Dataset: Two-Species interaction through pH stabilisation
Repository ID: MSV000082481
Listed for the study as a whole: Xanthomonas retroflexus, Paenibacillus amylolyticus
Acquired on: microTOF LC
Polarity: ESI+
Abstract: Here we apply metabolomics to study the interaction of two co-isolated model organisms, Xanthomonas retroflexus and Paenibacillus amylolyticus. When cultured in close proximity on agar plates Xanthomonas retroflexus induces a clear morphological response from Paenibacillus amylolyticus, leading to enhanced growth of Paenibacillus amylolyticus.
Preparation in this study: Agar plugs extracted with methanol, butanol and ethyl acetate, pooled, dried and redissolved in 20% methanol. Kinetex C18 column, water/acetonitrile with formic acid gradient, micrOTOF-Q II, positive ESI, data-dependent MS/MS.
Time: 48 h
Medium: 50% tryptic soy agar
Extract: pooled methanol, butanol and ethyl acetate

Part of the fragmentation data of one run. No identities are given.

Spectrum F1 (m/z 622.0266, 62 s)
[287.954, 19]
[289.953, 18]
[331.965, 17]
[393.973, 46]
[413.980, 25]
[415.975, 34]
[455.993, 34]
[457.985, 18]
[475.997, 38]
[477.990, 66]
[540.009, 161]
[541.004, 27]
[558.017, 61]
[622.030, 1000]

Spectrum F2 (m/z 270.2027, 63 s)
[98.083, 117]
[110.081, 50]
[113.129, 88]
[138.146, 58]
[141.120, 71]
[166.141, 100]
[183.164, 621]
[184.168, 66]
[211.158, 1000]
[212.161, 155]
[253.176, 43]
[270.203, 79]

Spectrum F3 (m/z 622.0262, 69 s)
[274.939, 18]
[289.952, 30]
[331.962, 31]
[351.968, 30]
[393.975, 33]
[413.983, 28]
[415.971, 23]
[455.994, 28]
[475.995, 45]
[477.991, 61]
[540.005, 160]
[541.007, 31]
[558.016, 66]
[622.029, 1000]

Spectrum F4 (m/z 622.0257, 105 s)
[287.961, 18]
[289.953, 25]
[331.961, 29]
[351.966, 30]
[393.977, 77]
[413.982, 29]
[415.974, 39]
[455.995, 35]
[475.995, 54]
[477.992, 62]
[540.008, 156]
[541.011, 28]
[558.018, 52]
[622.030, 1000]

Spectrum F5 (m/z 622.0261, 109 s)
[267.955, 20]
[289.952, 25]
[331.966, 41]
[351.968, 20]
[393.977, 50]
[413.980, 24]
[415.976, 26]
[455.993, 33]
[475.999, 47]
[477.992, 81]
[540.007, 191]
[541.001, 24]
[558.020, 45]
[622.029, 1000]

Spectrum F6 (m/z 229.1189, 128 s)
[125.092, 605]
[153.120, 137]
[181.113, 1000]
[182.116, 52]

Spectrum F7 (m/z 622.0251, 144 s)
[171.091, 25]
[269.949, 24]
[289.954, 30]
[331.962, 37]
[393.977, 53]
[413.984, 45]
[415.978, 29]
[455.991, 35]
[476.003, 34]
[477.991, 82]
[540.010, 154]
[541.017, 26]
[558.022, 60]
[622.032, 1000]

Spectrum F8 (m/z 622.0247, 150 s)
[171.094, 25]
[289.955, 29]
[290.940, 24]
[329.970, 24]
[331.966, 30]
[393.977, 38]
[413.982, 26]
[415.979, 33]
[455.992, 32]
[476.000, 47]
[477.988, 68]
[540.006, 152]
[558.021, 50]
[622.031, 1000]

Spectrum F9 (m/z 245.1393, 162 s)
[98.082, 109]
[103.077, 98]
[112.048, 65]
[120.102, 827]
[126.096, 52]
[137.090, 87]
[153.084, 208]
[154.092, 1000]
[155.094, 111]
[172.129, 323]
[217.146, 74]
[245.137, 72]

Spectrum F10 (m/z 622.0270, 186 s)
[289.954, 32]
[291.952, 20]
[331.957, 29]
[351.965, 34]
[393.976, 48]
[413.979, 45]
[415.977, 29]
[455.989, 38]
[475.998, 31]
[477.987, 90]
[540.007, 159]
[541.010, 34]
[558.016, 57]
[622.031, 1000]

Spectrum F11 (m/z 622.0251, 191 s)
[171.091, 26]
[269.947, 17]
[331.961, 35]
[351.968, 27]
[393.974, 44]
[413.983, 29]
[415.978, 21]
[455.994, 31]
[475.997, 38]
[477.990, 55]
[540.008, 144]
[541.005, 18]
[558.021, 47]
[622.030, 1000]

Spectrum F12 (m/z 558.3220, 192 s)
[120.099, 40]
[171.165, 34]
[195.125, 42]
[199.159, 38]
[247.120, 29]
[263.151, 1000]
[264.153, 184]
[360.199, 710]
[361.202, 190]
